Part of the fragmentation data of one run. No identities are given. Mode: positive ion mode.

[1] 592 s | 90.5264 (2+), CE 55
| m/z | rel. int. |
|---|---|
| 53.0515 | 10 |
| 54.3126 | 11 |
| 55.8578 | 12 |
| 56.3795 | 9 |
| 62.0245 | 31 |
| 65.0394 | 100 |
| 65.8762 | 10 |
| 65.8908 | 12 |
| 65.9250 | 13 |
| 65.9672 | 11 |
| 68.5525 | 11 |
| 71.3685 | 12 |
| 71.3788 | 12 |
| 72.0452 | 18 |
| 73.6760 | 10 |
| 74.3391 | 12 |
| 77.5062 | 10 |
| 77.5118 | 11 |
| 81.0439 | 13 |
| 87.0047 | 13 |
| 113.9642 | 57 |
| 123.5182 | 11 |
| 128.5844 | 12 |
| 131.9745 | 18 |

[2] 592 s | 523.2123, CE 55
| m/z | rel. int. |
|---|---|
| 56.9656 | 40 |
| 72.9604 | 3 |
| 121.0651 | 4 |
| 128.9861 | 3 |
| 146.9967 | 4 |
| 158.0490 | 4 |
| 160.0647 | 7 |
| 171.0329 | 12 |
| 178.0779 | 16 |
| 179.0858 | 27 |
| 180.0888 | 3 |
| 188.0595 | 5 |
| 189.0436 | 73 |
| 206.0702 | 8 |
| 207.0542 | 32 |
| 212.0594 | 12 |
| 223.0432 | 12 |
| 224.0810 | 9 |
| 230.0697 | 4 |
| 241.0537 | 86 |
| 242.0570 | 6 |
| 253.0538 | 32 |
| 255.0331 | 33 |
| 259.0644 | 25 |
| 264.0700 | 12 |
| 271.0283 | 9 |
| 271.0642 | 34 |
| 273.0435 | 100 |
| 274.0472 | 6 |
| 276.0696 | 5 |
| 278.0489 | 6 |
| 284.0594 | 4 |
| 291.0542 | 19 |
| 294.0801 | 6 |
| 296.0594 | 11 |
| 367.1217 | 4 |

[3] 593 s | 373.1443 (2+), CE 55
| m/z | rel. int. |
|---|---|
| 56.9656 | 6 |
| 84.3984 | 1 |
| 88.0764 | 2 |
| 160.0646 | 2 |
| 171.0334 | 2 |
| 178.0780 | 64 |
| 179.0860 | 100 |
| 180.0892 | 15 |
| 188.0595 | 2 |
| 189.0436 | 17 |
| 190.0474 | 2 |
| 206.0704 | 4 |
| 207.0543 | 8 |
| 208.7843 | 2 |
| 212.0594 | 1 |
| 223.0434 | 2 |
| 224.0806 | 4 |
| 227.8344 | 1 |
| 241.0540 | 14 |
| 242.0574 | 2 |
| 250.0603 | 1 |
| 253.0536 | 6 |
| 255.0330 | 6 |
| 259.0649 | 5 |
| 264.0700 | 1 |
| 271.0642 | 10 |
| 272.0673 | 2 |
| 273.0435 | 15 |
| 274.0465 | 2 |
| 291.0548 | 3 |
| 304.8783 | 2 |
| 337.1131 | 1 |
| 349.1107 | 1 |
| 367.1217 | 1 |
| 424.9791 | 1 |
| 451.1097 | 1 |

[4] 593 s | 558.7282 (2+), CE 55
| m/z | rel. int. |
|---|---|
| 86.0971 | 7 |
| 120.0811 | 13 |
| 130.0867 | 1 |
| 165.0703 | 3 |
| 172.0822 | 1 |
| 173.0665 | 2 |
| 177.0228 | 2 |
| 178.0780 | 36 |
| 179.0858 | 100 |
| 180.0890 | 12 |
| 189.0434 | 4 |
| 191.0767 | 2 |
| 206.0677 | 1 |
| 207.0548 | 2 |
| 215.0882 | 1 |
| 220.0281 | 1 |
| 233.0988 | 1 |
| 241.0540 | 5 |
| 242.0570 | 3 |
| 242.0879 | 1 |
| 253.0543 | 3 |
| 254.0576 | 1 |
| 255.0326 | 1 |
| 255.0868 | 7 |
| 259.0645 | 2 |
| 271.0645 | 3 |
| 272.0677 | 2 |
| 273.0435 | 6 |
| 273.0975 | 1 |
| 274.0469 | 3 |
| 280.0823 | 7 |
| 281.0849 | 2 |
| 291.0544 | 1 |
| 303.0990 | 1 |
| 304.8677 | 3 |
| 351.1451 | 1 |

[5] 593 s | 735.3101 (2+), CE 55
| m/z | rel. int. |
|---|---|
| 120.0811 | 8 |
| 127.0869 | 2 |
| 130.0867 | 1 |
| 155.1181 | 2 |
| 165.0701 | 2 |
| 169.0974 | 1 |
| 172.0822 | 1 |
| 173.0664 | 2 |
| 178.0780 | 42 |
| 179.0859 | 100 |
| 180.0892 | 14 |
| 189.0441 | 1 |
| 191.0770 | 2 |
| 215.0874 | 2 |
| 233.0988 | 1 |
| 241.0537 | 3 |
| 242.0880 | 1 |
| 253.0535 | 2 |
| 255.0869 | 5 |
| 271.0646 | 2 |
| 273.0437 | 3 |
| 280.0821 | 6 |
| 281.0848 | 2 |
| 351.1453 | 1 |

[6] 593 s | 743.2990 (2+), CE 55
| m/z | rel. int. |
|---|---|
| 120.0811 | 9 |
| 171.0331 | 3 |
| 177.0225 | 4 |
| 178.0779 | 52 |
| 179.0858 | 100 |
| 180.0891 | 14 |
| 189.0436 | 15 |
| 195.0326 | 2 |
| 203.9570 | 1 |
| 206.0704 | 2 |
| 207.0543 | 5 |
| 212.0594 | 1 |
| 220.0284 | 2 |
| 222.0437 | 2 |
| 223.0434 | 3 |
| 241.0536 | 19 |
| 242.0571 | 2 |
| 253.0537 | 14 |
| 254.0575 | 2 |
| 255.0332 | 6 |
| 259.0644 | 6 |
| 264.0699 | 1 |
| 266.0338 | 3 |
| 271.0279 | 2 |
| 271.0643 | 14 |
| 272.0680 | 2 |
| 273.0436 | 19 |
| 274.0468 | 2 |
| 291.0540 | 4 |
| 294.0806 | 1 |
| 296.0599 | 2 |
| 304.8695 | 1 |
| 337.1114 | 2 |
| 349.1113 | 3 |
| 392.1168 | 2 |
| 410.1276 | 4 |

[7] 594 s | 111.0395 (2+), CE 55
| m/z | rel. int. |
|---|---|
| 52.3625 | 4 |
| 53.5197 | 4 |
| 53.5213 | 4 |
| 53.7395 | 4 |
| 55.0187 | 20 |
| 58.7167 | 4 |
| 63.0426 | 4 |
| 69.0343 | 100 |
| 69.0706 | 26 |
| 70.0295 | 6 |
| 70.0659 | 9 |
| 70.9425 | 5 |
| 77.2473 | 4 |
| 78.9949 | 6 |
| 83.0498 | 12 |
| 84.0816 | 9 |
| 90.9544 | 4 |
| 96.5312 | 11 |
| 105.5366 | 5 |
| 129.3675 | 4 |
| 133.8423 | 4 |
| 144.0719 | 4 |
| 147.0273 | 4 |
| 164.9618 | 4 |
| 192.5672 | 4 |
| 217.7038 | 5 |

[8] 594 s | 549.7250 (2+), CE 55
| m/z | rel. int. |
|---|---|
| 86.0970 | 8 |
| 130.0865 | 2 |
| 160.0647 | 1 |
| 171.0332 | 3 |
| 178.0779 | 48 |
| 179.0858 | 100 |
| 180.0891 | 14 |
| 188.0596 | 1 |
| 189.0436 | 18 |
| 202.9423 | 2 |
| 206.0701 | 4 |
| 207.0542 | 9 |
| 212.0594 | 2 |
| 223.0434 | 2 |
| 224.0807 | 3 |
| 241.0537 | 17 |
| 242.0573 | 2 |
| 250.0601 | 1 |
| 253.0537 | 13 |
| 254.0574 | 2 |
| 255.0333 | 5 |
| 259.0644 | 5 |
| 264.0702 | 1 |
| 271.0284 | 2 |
| 271.0643 | 13 |
| 272.0679 | 2 |
| 273.0435 | 18 |
| 274.0461 | 2 |
| 291.0542 | 4 |
| 296.0600 | 2 |
| 304.8694 | 2 |
| 337.1108 | 2 |
| 349.1117 | 3 |
| 367.1220 | 2 |
| 392.1174 | 2 |
| 410.1277 | 4 |

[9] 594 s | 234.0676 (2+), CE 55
| m/z | rel. int. |
|---|---|
| 56.9656 | 13 |
| 91.0549 | 2 |
| 165.0702 | 5 |
| 176.0389 | 1 |
| 177.0226 | 2 |
| 178.0779 | 63 |
| 179.0859 | 100 |
| 180.0891 | 14 |
| 186.0229 | 3 |
| 204.0334 | 26 |
| 205.0372 | 2 |
| 207.8075 | 1 |
| 222.0439 | 74 |
| 223.0477 | 6 |
| 227.0495 | 3 |
| 234.0683 | 5 |
| 240.0545 | 8 |
| 245.0599 | 10 |
| 271.0291 | 2 |

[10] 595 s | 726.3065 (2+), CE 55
| m/z | rel. int. |
|---|---|
| 130.0868 | 2 |
| 171.0330 | 3 |
| 178.0779 | 46 |
| 179.0858 | 100 |
| 180.0891 | 14 |
| 189.0436 | 18 |
| 190.0471 | 1 |
| 206.0701 | 3 |
| 207.0542 | 8 |
| 212.0599 | 2 |
| 223.0435 | 2 |
| 224.0808 | 2 |
| 241.0537 | 15 |
| 253.0538 | 14 |
| 254.0570 | 2 |
| 255.0332 | 5 |
| 259.0646 | 4 |
| 264.0700 | 1 |
| 271.0287 | 2 |
| 271.0643 | 16 |
| 272.0671 | 2 |
| 273.0435 | 15 |
| 274.0473 | 2 |
| 276.0697 | 1 |
| 284.0597 | 2 |
| 291.0540 | 4 |
| 294.0800 | 2 |
| 296.0596 | 3 |
| 304.8756 | 2 |
| 337.1111 | 3 |
| 349.1112 | 4 |
| 367.1216 | 3 |
| 392.1171 | 4 |
| 410.1276 | 8 |
| 411.1299 | 2 |
| 433.1447 | 1 |

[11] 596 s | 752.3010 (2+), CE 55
| m/z | rel. int. |
|---|---|
| 120.0811 | 18 |
| 165.0701 | 4 |
| 177.0705 | 1 |
| 178.0780 | 44 |
| 179.0858 | 100 |
| 180.0890 | 12 |
| 186.0077 | 4 |
| 189.0438 | 2 |
| 191.0767 | 1 |
| 204.0185 | 4 |
| 206.0666 | 1 |
| 207.0536 | 1 |
| 207.9825 | 1 |
| 211.0495 | 1 |
| 220.0284 | 1 |
| 224.0774 | 2 |
| 241.0536 | 4 |
| 242.0877 | 1 |
| 253.0536 | 2 |
| 255.0342 | 1 |
| 255.0868 | 5 |
| 259.0645 | 2 |
| 271.0648 | 2 |
| 273.0435 | 5 |
| 273.0975 | 2 |
| 278.1032 | 1 |
| 280.0820 | 8 |
| 281.0838 | 1 |
| 303.0980 | 2 |

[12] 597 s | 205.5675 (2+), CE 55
| m/z | rel. int. |
|---|---|
| 56.9657 | 20 |
| 57.0707 | 2 |
| 61.0237 | 2 |
| 72.9379 | 2 |
| 91.0551 | 2 |
| 113.9641 | 7 |
| 117.0704 | 3 |
| 118.0655 | 41 |
| 119.0688 | 4 |
| 120.0809 | 2 |
| 121.0287 | 4 |
| 130.0657 | 3 |
| 131.9743 | 3 |
| 132.0811 | 11 |
| 142.0654 | 5 |
| 143.0732 | 6 |
| 144.0810 | 21 |
| 145.0845 | 3 |
| 146.0602 | 100 |
| 147.0636 | 7 |
| 149.0235 | 20 |
| 150.0269 | 2 |
| 158.0489 | 2 |
| 159.0920 | 8 |
| 160.0647 | 4 |
| 160.0759 | 2 |
| 165.0701 | 2 |
| 170.0513 | 2 |
| 170.0602 | 12 |
| 178.0779 | 33 |
| 179.0860 | 51 |
| 180.0892 | 10 |
| 188.0598 | 5 |
| 188.0708 | 23 |
| 189.0741 | 3 |
| 203.0862 | 2 |

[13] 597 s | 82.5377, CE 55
| m/z | rel. int. |
|---|---|
| 55.0551 | 55 |
| 56.9656 | 100 |
| 66.0288 | 8 |
| 66.0327 | 7 |
| 66.0363 | 7 |
| 71.0299 | 29 |
| 79.0185 | 7 |
| 80.0353 | 10 |

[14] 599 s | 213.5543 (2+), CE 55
| m/z | rel. int. |
|---|---|
| 54.6610 | 2 |
| 56.9656 | 23 |
| 57.0706 | 2 |
| 68.4323 | 2 |
| 71.4163 | 2 |
| 71.4511 | 2 |
| 71.5013 | 2 |
| 74.4603 | 2 |
| 77.5392 | 2 |
| 77.6643 | 2 |
| 77.6671 | 2 |
| 78.2538 | 2 |
| 81.0946 | 2 |
| 83.8142 | 2 |
| 84.9604 | 2 |
| 86.0968 | 2 |
| 113.5347 | 2 |
| 127.1652 | 2 |
| 132.9368 | 2 |
| 149.9385 | 2 |
| 178.0779 | 85 |
| 179.0860 | 100 |
| 180.0889 | 16 |
| 186.0234 | 2 |
| 204.0333 | 26 |
| 205.0373 | 3 |
| 205.7719 | 3 |
| 205.7833 | 4 |
| 208.0644 | 2 |
| 222.0440 | 71 |
| 223.0473 | 7 |
| 227.0494 | 2 |
| 240.0549 | 10 |
| 245.0598 | 7 |
| 269.1884 | 2 |
| 304.8764 | 3 |

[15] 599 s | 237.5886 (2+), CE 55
| m/z | rel. int. |
|---|---|
| 56.9656 | 25 |
| 98.0606 | 2 |
| 99.9710 | 1 |
| 117.9815 | 1 |
| 140.0384 | 2 |
| 142.0542 | 2 |
| 158.0490 | 8 |
| 160.0646 | 9 |
| 170.0490 | 7 |
| 176.0596 | 2 |
| 178.0779 | 34 |
| 179.0857 | 100 |
| 180.0891 | 14 |
| 181.0648 | 1 |
| 183.0806 | 1 |
| 188.0596 | 12 |
| 206.0702 | 5 |
| 211.0755 | 2 |
| 224.0807 | 3 |
| 273.0436 | 1 |

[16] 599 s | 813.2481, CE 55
| m/z | rel. int. |
|---|---|
| 56.9656 | 59 |
| 120.0811 | 6 |
| 146.0605 | 3 |
| 149.0278 | 4 |
| 167.0381 | 11 |
| 176.0382 | 8 |
| 177.0225 | 90 |
| 178.0779 | 35 |
| 179.0858 | 50 |
| 180.0893 | 5 |
| 195.0330 | 49 |
| 200.0388 | 5 |
| 202.0179 | 7 |
| 218.0491 | 12 |
| 220.0282 | 46 |
| 222.0437 | 7 |
| 223.0281 | 16 |
| 223.0437 | 11 |
| 238.0388 | 4 |
| 241.0535 | 90 |
| 242.0567 | 6 |
| 243.0444 | 8 |
| 248.0231 | 14 |
| 253.0538 | 20 |
| 255.0331 | 30 |
| 259.0643 | 28 |
| 264.0695 | 13 |
| 266.0337 | 22 |
| 271.0271 | 8 |
| 271.0641 | 23 |
| 273.0435 | 100 |
| 274.0468 | 5 |
| 278.0500 | 5 |
| 291.0541 | 19 |
| 294.0798 | 6 |
| 296.0595 | 10 |

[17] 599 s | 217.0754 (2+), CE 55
| m/z | rel. int. |
|---|---|
| 56.9656 | 37 |
| 84.9604 | 2 |
| 99.9711 | 2 |
| 117.9815 | 1 |
| 126.0227 | 1 |
| 140.0387 | 2 |
| 142.0543 | 2 |
| 158.0490 | 8 |
| 160.0647 | 9 |
| 161.0488 | 1 |
| 170.0491 | 5 |
| 176.0602 | 2 |
| 177.0704 | 1 |
| 178.0779 | 56 |
| 179.0858 | 100 |
| 180.0891 | 15 |
| 188.0597 | 10 |
| 206.0705 | 3 |
| 208.9948 | 1 |
| 224.0808 | 2 |
| 241.0539 | 1 |
| 273.0442 | 2 |

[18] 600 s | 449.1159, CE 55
| m/z | rel. int. |
|---|---|
| 55.0551 | 1 |
| 57.0707 | 1 |
| 67.0550 | 1 |
| 69.0706 | 2 |
| 70.0658 | 2 |
| 72.9380 | 1 |
| 74.0244 | 1 |
| 81.0705 | 3 |
| 84.0814 | 2 |
| 86.0970 | 1 |
| 90.9484 | 1 |
| 93.0704 | 2 |
| 95.0860 | 2 |
| 97.0289 | 2 |
| 125.0713 | 1 |
| 165.0701 | 66 |
| 166.0790 | 5 |
| 178.0779 | 46 |
| 179.0858 | 100 |
| 180.0891 | 7 |
| 181.0650 | 3 |
| 203.1266 | 6 |
| 209.1286 | 2 |
| 210.1855 | 2 |
| 223.0206 | 4 |
| 239.0155 | 21 |
| 252.9944 | 3 |
| 255.0097 | 4 |
| 264.0105 | 2 |
| 268.9896 | 12 |
| 269.0262 | 7 |
| 271.0055 | 6 |
| 287.0012 | 6 |
| 292.0061 | 2 |
| 292.0418 | 2 |
| 304.8770 | 4 |

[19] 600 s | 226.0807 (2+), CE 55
| m/z | rel. int. |
|---|---|
| 65.8945 | 18 |
| 68.5688 | 19 |
| 68.6120 | 15 |
| 68.6251 | 15 |
| 71.3944 | 16 |
| 71.4344 | 17 |
| 71.4450 | 18 |
| 71.4545 | 23 |
| 71.4570 | 19 |
| 71.5078 | 16 |
| 74.4649 | 18 |
| 74.5387 | 18 |
| 77.6668 | 21 |
| 81.0802 | 20 |
| 81.1030 | 22 |
| 84.7266 | 18 |
| 87.5126 | 20 |
| 88.6212 | 18 |
| 114.0609 | 17 |
| 141.7646 | 18 |
| 165.0703 | 38 |
| 172.9947 | 21 |
| 178.0780 | 85 |
| 179.0862 | 100 |
| 204.3679 | 74 |
| 222.0441 | 30 |
| 241.0157 | 26 |
| 264.4801 | 17 |
| 304.8607 | 20 |
| 304.8779 | 41 |
| 309.4941 | 17 |

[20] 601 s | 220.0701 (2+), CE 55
| m/z | rel. int. |
|---|---|
| 55.0551 | 2 |
| 56.9656 | 6 |
| 57.0707 | 3 |
| 60.9585 | 8 |
| 61.0811 | 2 |
| 61.1268 | 2 |
| 65.9092 | 2 |
| 81.0706 | 2 |
| 84.6484 | 2 |
| 91.0549 | 7 |
| 93.0705 | 3 |
| 119.0863 | 3 |
| 120.0811 | 2 |
| 121.0651 | 4 |
| 121.1015 | 3 |
| 133.1014 | 2 |
| 161.1325 | 2 |
| 164.9997 | 4 |
| 165.0699 | 4 |
| 174.0246 | 5 |
| 178.0779 | 64 |
| 179.0860 | 100 |
| 180.0891 | 18 |
| 181.0173 | 2 |
| 183.0331 | 7 |
| 183.0601 | 2 |
| 192.0334 | 62 |
| 192.9948 | 5 |
| 193.0368 | 5 |
| 194.0491 | 10 |
| 201.0437 | 4 |
| 203.1433 | 12 |
| 210.0440 | 26 |
| 211.0474 | 2 |
| 212.0597 | 6 |
| 233.0601 | 4 |

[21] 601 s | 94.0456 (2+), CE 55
| m/z | rel. int. |
|---|---|
| 51.8165 | 14 |
| 51.9842 | 12 |
| 53.0395 | 46 |
| 62.3228 | 11 |
| 65.0395 | 12 |
| 65.6635 | 19 |
| 67.0551 | 44 |
| 68.2430 | 12 |
| 68.2892 | 13 |
| 71.0299 | 43 |
| 73.8413 | 12 |
| 77.0392 | 15 |
| 77.2881 | 14 |
| 77.9165 | 12 |
| 80.7092 | 11 |
| 84.0484 | 10 |
| 89.6394 | 10 |
| 91.0020 | 11 |
| 91.0549 | 100 |
| 92.0581 | 15 |
| 96.0528 | 17 |
| 105.0453 | 22 |
| 121.9584 | 23 |
| 148.9692 | 16 |
| 171.9847 | 12 |

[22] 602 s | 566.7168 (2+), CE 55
| m/z | rel. int. |
|---|---|
| 86.0971 | 5 |
| 120.0811 | 9 |
| 171.0333 | 2 |
| 177.0226 | 5 |
| 178.0779 | 49 |
| 179.0858 | 100 |
| 180.0891 | 12 |
| 189.0437 | 14 |
| 195.0331 | 2 |
| 203.6986 | 2 |
| 206.0698 | 2 |
| 207.0541 | 5 |
| 212.0595 | 2 |
| 220.0280 | 4 |
| 222.0441 | 3 |
| 223.0438 | 2 |
| 224.0807 | 2 |
| 241.0537 | 16 |
| 242.0571 | 2 |
| 248.0232 | 2 |
| 253.0538 | 12 |
| 255.0331 | 6 |
| 259.0645 | 5 |
| 264.0701 | 1 |
| 266.0347 | 3 |
| 271.0290 | 2 |
| 271.0644 | 11 |
| 273.0436 | 18 |
| 274.0468 | 2 |
| 291.0544 | 3 |
| 294.0801 | 1 |
| 296.0591 | 2 |
| 337.1118 | 2 |
| 349.1119 | 2 |
| 392.1189 | 1 |
| 410.1286 | 3 |

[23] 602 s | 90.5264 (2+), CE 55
| m/z | rel. int. |
|---|---|
| 54.7014 | 2 |
| 56.9657 | 3 |
| 63.5121 | 2 |
| 64.9960 | 2 |
| 65.0395 | 11 |
| 68.5668 | 2 |
| 68.7174 | 2 |
| 71.3096 | 2 |
| 71.3540 | 3 |
| 71.3941 | 3 |
| 71.4347 | 2 |
| 71.4943 | 2 |
| 72.0452 | 100 |
| 72.9380 | 2 |
| 73.5742 | 2 |
| 74.3875 | 3 |
| 81.0275 | 2 |
| 87.0048 | 2 |
| 87.6374 | 2 |
| 113.9641 | 11 |
| 115.4094 | 2 |
| 115.9647 | 3 |
| 131.2352 | 2 |
| 140.0874 | 2 |
| 145.5510 | 2 |

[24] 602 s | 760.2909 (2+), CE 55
| m/z | rel. int. |
|---|---|
| 120.0811 | 15 |
| 165.0701 | 12 |
| 166.0779 | 3 |
| 176.0385 | 2 |
| 177.0225 | 6 |
| 178.0779 | 48 |
| 179.0858 | 100 |
| 180.0891 | 13 |
| 189.0436 | 8 |
| 195.0331 | 3 |
| 202.1003 | 4 |
| 207.0543 | 3 |
| 220.0282 | 5 |
| 222.0440 | 4 |
| 223.0186 | 3 |
| 239.0156 | 7 |
| 241.0537 | 14 |
| 242.0571 | 2 |
| 248.0232 | 3 |
| 253.0538 | 11 |
| 255.0111 | 2 |
| 255.0329 | 6 |
| 259.0647 | 4 |
| 264.0111 | 2 |
| 266.0341 | 5 |
| 268.9900 | 5 |
| 269.0259 | 11 |
| 271.0644 | 11 |
| 273.0435 | 16 |
| 274.0471 | 2 |
| 291.0547 | 4 |
| 294.0210 | 2 |
| 296.0596 | 2 |
| 304.8683 | 2 |
| 410.1281 | 3 |
| 426.1022 | 3 |

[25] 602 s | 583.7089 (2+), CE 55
| m/z | rel. int. |
|---|---|
| 86.0969 | 2 |
| 120.0811 | 18 |
| 130.0866 | 2 |
| 167.0381 | 1 |
| 176.0383 | 3 |
| 177.0225 | 9 |
| 178.0542 | 1 |
| 178.0779 | 48 |
| 179.0858 | 100 |
| 180.0891 | 12 |
| 189.0437 | 7 |
| 195.0331 | 4 |
| 202.0180 | 2 |
| 207.0543 | 3 |
| 212.0598 | 1 |
| 220.0282 | 7 |
| 222.0439 | 4 |
| 223.0281 | 2 |
| 223.0431 | 3 |
| 240.0544 | 2 |
| 241.0536 | 17 |
| 242.0571 | 1 |
| 248.0228 | 3 |
| 253.0537 | 8 |
| 255.0329 | 5 |
| 259.0646 | 5 |
| 264.0700 | 2 |
| 266.0338 | 5 |
| 271.0282 | 1 |
| 271.0642 | 10 |
| 273.0436 | 16 |
| 274.0475 | 2 |
| 291.0539 | 3 |
| 296.0591 | 3 |
| 410.1288 | 1 |
| 426.1030 | 2 |

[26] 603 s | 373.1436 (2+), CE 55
| m/z | rel. int. |
|---|---|
| 56.9656 | 6 |
| 142.0544 | 1 |
| 158.0497 | 1 |
| 171.0333 | 3 |
| 178.0779 | 59 |
| 179.0859 | 100 |
| 180.0890 | 14 |
| 188.0600 | 2 |
| 189.0437 | 13 |
| 202.1795 | 1 |
| 202.1889 | 6 |
| 206.0703 | 3 |
| 207.0542 | 6 |
| 212.0595 | 1 |
| 223.0442 | 2 |
| 224.0803 | 4 |
| 241.0538 | 12 |
| 242.0571 | 1 |
| 250.0608 | 1 |
| 253.0537 | 7 |
| 254.0583 | 1 |
| 255.0328 | 6 |
| 259.0644 | 5 |
| 271.0283 | 1 |
| 271.0644 | 9 |
| 272.0685 | 1 |
| 273.0436 | 14 |
| 274.0476 | 1 |
| 276.0695 | 1 |
| 291.0550 | 3 |
| 294.0812 | 1 |
| 304.8732 | 4 |
| 349.1118 | 1 |

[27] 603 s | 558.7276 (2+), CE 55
| m/z | rel. int. |
|---|---|
| 86.0971 | 7 |
| 120.0811 | 13 |
| 130.0866 | 1 |
| 165.0703 | 3 |
| 172.0822 | 2 |
| 173.0667 | 2 |
| 177.0228 | 3 |
| 178.0779 | 42 |
| 179.0858 | 100 |
| 180.0891 | 13 |
| 189.0435 | 6 |
| 190.0474 | 2 |
| 191.0766 | 2 |
| 207.0544 | 3 |
| 220.0285 | 2 |
| 222.0439 | 2 |
| 241.0537 | 8 |
| 242.0569 | 5 |
| 253.0539 | 4 |
| 254.0576 | 3 |
| 255.0331 | 2 |
| 255.0871 | 7 |
| 256.0884 | 1 |
| 259.0646 | 3 |
| 260.0681 | 2 |
| 271.0644 | 5 |
| 272.0677 | 2 |
| 273.0436 | 10 |
| 274.0468 | 5 |
| 280.0818 | 6 |
| 281.0846 | 2 |
| 291.0551 | 2 |
| 296.0595 | 2 |
| 303.0976 | 2 |
| 304.8590 | 1 |
| 304.8809 | 3 |

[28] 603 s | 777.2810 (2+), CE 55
| m/z | rel. int. |
|---|---|
| 120.0811 | 24 |
| 121.0845 | 2 |
| 146.0602 | 2 |
| 167.0382 | 2 |
| 176.0387 | 4 |
| 177.0226 | 11 |
| 178.0544 | 1 |
| 178.0780 | 53 |
| 179.0859 | 100 |
| 180.0891 | 12 |
| 189.0435 | 4 |
| 195.0333 | 3 |
| 202.0179 | 2 |
| 207.0547 | 2 |
| 220.0284 | 7 |
| 222.0441 | 5 |
| 223.0285 | 3 |
| 223.0440 | 2 |
| 240.0549 | 2 |
| 241.0537 | 13 |
| 242.0578 | 1 |
| 248.0231 | 5 |
| 253.0538 | 8 |
| 255.0330 | 5 |
| 259.0645 | 4 |
| 264.0702 | 2 |
| 266.0340 | 7 |
| 271.0643 | 8 |
| 273.0436 | 14 |
| 291.0541 | 3 |
| 294.0816 | 1 |
| 296.0595 | 3 |
| 304.8775 | 4 |
| 410.1286 | 1 |
| 426.1021 | 4 |
| 444.1119 | 1 |

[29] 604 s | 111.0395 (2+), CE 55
| m/z | rel. int. |
|---|---|
| 52.1206 | 22 |
| 55.0188 | 39 |
| 65.9172 | 26 |
| 68.6113 | 25 |
| 69.0343 | 100 |
| 69.0707 | 39 |
| 70.0659 | 34 |
| 70.7235 | 24 |
| 70.9426 | 32 |
| 71.5106 | 33 |
| 72.9809 | 24 |
| 74.4455 | 33 |
| 77.6455 | 26 |
| 77.6755 | 23 |
| 77.7680 | 25 |
| 77.7706 | 21 |
| 88.0049 | 27 |
| 88.5893 | 22 |
| 92.7749 | 28 |
| 96.5315 | 33 |
| 97.2647 | 25 |
| 105.5370 | 27 |
| 118.8349 | 24 |
| 130.0795 | 22 |
| 133.0040 | 23 |
| 161.2782 | 25 |
| 209.2588 | 22 |
| 221.5015 | 23 |

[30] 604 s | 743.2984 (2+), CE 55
| m/z | rel. int. |
|---|---|
| 120.0811 | 9 |
| 171.0332 | 2 |
| 177.0227 | 3 |
| 178.0779 | 46 |
| 179.0858 | 100 |
| 180.0891 | 14 |
| 189.0436 | 14 |
| 195.0333 | 2 |
| 206.0703 | 2 |
| 207.0542 | 6 |
| 212.0601 | 2 |
| 220.0280 | 3 |
| 222.0441 | 2 |
| 223.0436 | 2 |
| 224.0805 | 2 |
| 241.0537 | 15 |
| 242.0569 | 2 |
| 248.0231 | 2 |
| 253.0538 | 14 |
| 254.0571 | 2 |
| 255.0331 | 6 |
| 259.0642 | 5 |
| 266.0342 | 3 |
| 271.0643 | 14 |
| 273.0435 | 19 |
| 274.0467 | 3 |
| 291.0545 | 3 |
| 294.0801 | 2 |
| 296.0591 | 3 |
| 304.8651 | 2 |
| 337.1119 | 2 |
| 349.1115 | 3 |
| 367.1222 | 2 |
| 392.1174 | 3 |
| 410.1275 | 5 |
| 426.1016 | 2 |

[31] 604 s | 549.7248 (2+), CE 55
| m/z | rel. int. |
|---|---|
| 86.0971 | 7 |
| 130.0867 | 1 |
| 160.0648 | 1 |
| 171.0329 | 3 |
| 178.0779 | 45 |
| 179.0858 | 100 |
| 180.0891 | 13 |
| 188.0599 | 1 |
| 189.0436 | 18 |
| 205.8644 | 1 |
| 206.0702 | 3 |
| 207.0542 | 8 |
| 212.0595 | 2 |
| 223.0439 | 2 |
| 224.0809 | 3 |
| 241.0538 | 15 |
| 242.0577 | 2 |
| 250.0604 | 1 |
| 253.0539 | 13 |
| 254.0577 | 2 |
| 255.0330 | 6 |
| 259.0643 | 5 |
| 264.0697 | 1 |
| 271.0284 | 2 |
| 271.0644 | 15 |
| 272.0684 | 2 |
| 273.0437 | 17 |
| 274.0474 | 2 |
| 291.0543 | 4 |
| 294.0805 | 2 |
| 296.0599 | 1 |
| 337.1111 | 2 |
| 349.1105 | 3 |
| 367.1226 | 2 |
| 392.1180 | 2 |
| 410.1276 | 5 |

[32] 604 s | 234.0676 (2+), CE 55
| m/z | rel. int. |
|---|---|
| 56.9656 | 14 |
| 165.0704 | 2 |
| 176.0385 | 1 |
| 177.0225 | 2 |
| 177.0703 | 1 |
| 178.0779 | 59 |
| 179.0859 | 100 |
| 180.0890 | 14 |
| 186.0230 | 3 |
| 195.0329 | 1 |
| 204.0334 | 23 |
| 205.0374 | 2 |
| 222.0439 | 66 |
| 223.0474 | 6 |
| 227.0493 | 4 |
| 240.0545 | 8 |
| 245.0600 | 9 |

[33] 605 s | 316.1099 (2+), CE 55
| m/z | rel. int. |
|---|---|
| 56.0503 | 4 |
| 56.9656 | 5 |
| 57.0706 | 6 |
| 58.3451 | 4 |
| 69.0706 | 5 |
| 70.9982 | 3 |
| 81.0705 | 5 |
| 88.0763 | 8 |
| 93.0703 | 6 |
| 95.0861 | 4 |
| 96.6475 | 4 |
| 106.0867 | 4 |
| 121.0650 | 18 |
| 123.1168 | 5 |
| 127.1986 | 3 |
| 160.0648 | 5 |
| 165.0704 | 9 |
| 178.0779 | 62 |
| 179.0860 | 100 |
| 180.0889 | 11 |
| 189.0434 | 5 |
| 202.1074 | 4 |
| 204.7792 | 6 |
| 206.0701 | 6 |
| 207.0542 | 4 |
| 224.0806 | 7 |
| 229.9157 | 4 |
| 241.0532 | 8 |
| 253.0540 | 4 |
| 273.0430 | 5 |
| 304.8762 | 6 |
| 328.6406 | 4 |
| 376.9036 | 3 |
| 476.9103 | 4 |
| 560.8578 | 4 |
| 609.4468 | 4 |

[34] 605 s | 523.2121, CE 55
| m/z | rel. int. |
|---|---|
| 56.9656 | 37 |
| 72.9605 | 4 |
| 146.9968 | 5 |
| 158.0489 | 5 |
| 160.0647 | 7 |
| 171.0330 | 10 |
| 178.0779 | 21 |
| 179.0858 | 34 |
| 180.0891 | 5 |
| 188.0599 | 6 |
| 189.0436 | 67 |
| 206.0704 | 7 |
| 207.0543 | 28 |
| 212.0598 | 11 |
| 223.0435 | 10 |
| 224.0805 | 6 |
| 230.0706 | 4 |
| 237.0234 | 4 |
| 241.0537 | 83 |
| 242.0572 | 7 |
| 253.0538 | 37 |
| 255.0330 | 34 |
| 259.0643 | 26 |
| 264.0697 | 11 |
| 271.0279 | 10 |
| 271.0643 | 33 |
| 273.0435 | 100 |
| 274.0469 | 7 |
| 276.0699 | 5 |
| 278.0481 | 5 |
| 289.0386 | 4 |
| 291.0542 | 21 |
| 294.0807 | 6 |
| 296.0593 | 10 |
| 304.8618 | 4 |
| 337.1117 | 4 |

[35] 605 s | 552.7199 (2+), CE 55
| m/z | rel. int. |
|---|---|
| 84.0813 | 1 |
| 86.0970 | 2 |
| 95.0496 | 1 |
| 103.0547 | 2 |
| 120.0810 | 2 |
| 121.0651 | 10 |
| 124.9792 | 1 |
| 127.0214 | 10 |
| 165.0699 | 2 |
| 171.0334 | 1 |
| 178.0779 | 45 |
| 179.0859 | 100 |
| 180.0891 | 15 |
| 186.0078 | 4 |
| 189.0437 | 9 |
| 193.0374 | 2 |
| 204.0184 | 4 |
| 206.0704 | 1 |
| 207.0540 | 6 |
| 212.0601 | 1 |
| 224.0811 | 2 |
| 241.0538 | 8 |
| 242.0576 | 2 |
| 245.0469 | 1 |
| 253.0539 | 6 |
| 255.0329 | 2 |
| 259.0643 | 2 |
| 271.0283 | 1 |
| 271.0648 | 5 |
| 273.0434 | 10 |
| 274.0462 | 2 |
| 277.0371 | 1 |
| 291.0549 | 2 |
| 304.8686 | 1 |
| 327.0799 | 1 |
| 1041.8011 | 2 |

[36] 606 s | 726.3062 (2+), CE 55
| m/z | rel. int. |
|---|---|
| 130.0864 | 1 |
| 132.1019 | 2 |
| 171.0332 | 2 |
| 177.0702 | 1 |
| 178.0779 | 50 |
| 179.0858 | 100 |
| 180.0891 | 11 |
| 189.0436 | 17 |
| 206.0704 | 3 |
| 207.0543 | 6 |
| 212.0596 | 2 |
| 223.0436 | 1 |
| 224.0806 | 2 |
| 241.0537 | 15 |
| 242.0575 | 1 |
| 250.0602 | 1 |
| 253.0537 | 13 |
| 254.0573 | 1 |
| 255.0334 | 5 |
| 259.0644 | 4 |
| 264.0696 | 1 |
| 271.0291 | 2 |
| 271.0643 | 12 |
| 272.0675 | 1 |
| 273.0435 | 16 |
| 274.0474 | 1 |
| 276.0697 | 1 |
| 291.0544 | 4 |
| 294.0807 | 3 |
| 296.0600 | 3 |
| 337.1117 | 3 |
| 349.1110 | 3 |
| 367.1219 | 3 |
| 392.1171 | 3 |
| 410.1281 | 7 |
| 433.1451 | 1 |

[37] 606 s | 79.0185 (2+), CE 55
| m/z | rel. int. |
|---|---|
| 53.0395 | 35 |
| 56.9657 | 25 |
| 63.9985 | 28 |
| 65.6098 | 19 |
| 65.6295 | 25 |
| 68.2793 | 28 |
| 68.3385 | 20 |
| 68.3682 | 19 |
| 68.4081 | 25 |
| 71.2294 | 20 |
| 79.0219 | 33 |
| 95.0497 | 100 |

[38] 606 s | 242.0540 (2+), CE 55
| m/z | rel. int. |
|---|---|
| 50.2592 | 4 |
| 53.3762 | 4 |
| 55.0551 | 8 |
| 60.6242 | 4 |
| 65.7291 | 5 |
| 65.8418 | 5 |
| 68.1827 | 4 |
| 68.3520 | 4 |
| 69.0707 | 9 |
| 80.2977 | 4 |
| 80.4914 | 4 |
| 83.0864 | 6 |
| 91.0549 | 18 |
| 95.0861 | 6 |
| 99.1523 | 4 |
| 99.7998 | 4 |
| 104.9083 | 20 |
| 117.9221 | 4 |
| 128.0249 | 4 |
| 144.0495 | 4 |
| 147.6901 | 4 |
| 164.9999 | 13 |
| 165.0700 | 4 |
| 178.0779 | 69 |
| 179.0861 | 100 |
| 180.0893 | 15 |
| 183.5832 | 4 |
| 192.0110 | 5 |
| 198.2217 | 8 |
| 199.2254 | 6 |
| 207.6959 | 7 |
| 207.7052 | 6 |
| 263.8989 | 4 |
| 293.7055 | 4 |
| 311.6556 | 4 |
| 427.0271 | 4 |

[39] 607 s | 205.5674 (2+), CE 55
| m/z | rel. int. |
|---|---|
| 56.9656 | 34 |
| 57.0706 | 4 |
| 71.2138 | 3 |
| 72.9378 | 7 |
| 88.0220 | 3 |
| 90.9482 | 5 |
| 91.0547 | 4 |
| 113.9641 | 12 |
| 117.0700 | 3 |
| 118.0655 | 35 |
| 120.0808 | 4 |
| 121.0286 | 6 |
| 131.9743 | 5 |
| 132.0809 | 13 |
| 143.0731 | 6 |
| 144.0810 | 19 |
| 145.0842 | 3 |
| 146.0602 | 83 |
| 147.0635 | 11 |
| 149.0235 | 34 |
| 158.0489 | 6 |
| 159.0918 | 6 |
| 160.0647 | 6 |
| 165.0701 | 5 |
| 170.0603 | 9 |
| 177.0699 | 4 |
| 178.0779 | 58 |
| 179.0859 | 100 |
| 180.0891 | 16 |
| 188.0597 | 5 |
| 188.0706 | 23 |
| 189.0741 | 4 |
| 203.0847 | 3 |
| 203.1803 | 12 |
| 241.0156 | 2 |
| 304.8676 | 8 |

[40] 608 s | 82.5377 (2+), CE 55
| m/z | rel. int. |
|---|---|
| 55.0551 | 22 |
| 55.3224 | 3 |
| 56.0504 | 17 |
| 56.9657 | 100 |
| 58.5054 | 6 |
| 60.9586 | 4 |
| 65.5584 | 3 |
| 65.6332 | 4 |
| 67.5107 | 32 |
| 68.2266 | 3 |
| 68.2858 | 3 |
| 71.0009 | 3 |
| 71.0298 | 38 |
| 72.0287 | 3 |
| 76.5159 | 14 |
| 77.2408 | 3 |
| 77.6806 | 3 |
| 79.0185 | 7 |
| 80.0350 | 9 |
| 80.8276 | 4 |
| 82.5378 | 7 |
| 84.3012 | 3 |
| 88.0237 | 6 |
| 94.1813 | 3 |
| 100.0249 | 14 |
| 114.2119 | 4 |
| 134.6732 | 3 |
| 146.5366 | 3 |

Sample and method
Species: Bacteroides fragilis
MS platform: Thermo Q-Exactive HF
Strain: ATCC 25285
Method: Fmoc-derivatization-LC-HRMS
Time: 24 h
Treatment: 13C-labelled inulin tracer
Material: microbial cells
Sample: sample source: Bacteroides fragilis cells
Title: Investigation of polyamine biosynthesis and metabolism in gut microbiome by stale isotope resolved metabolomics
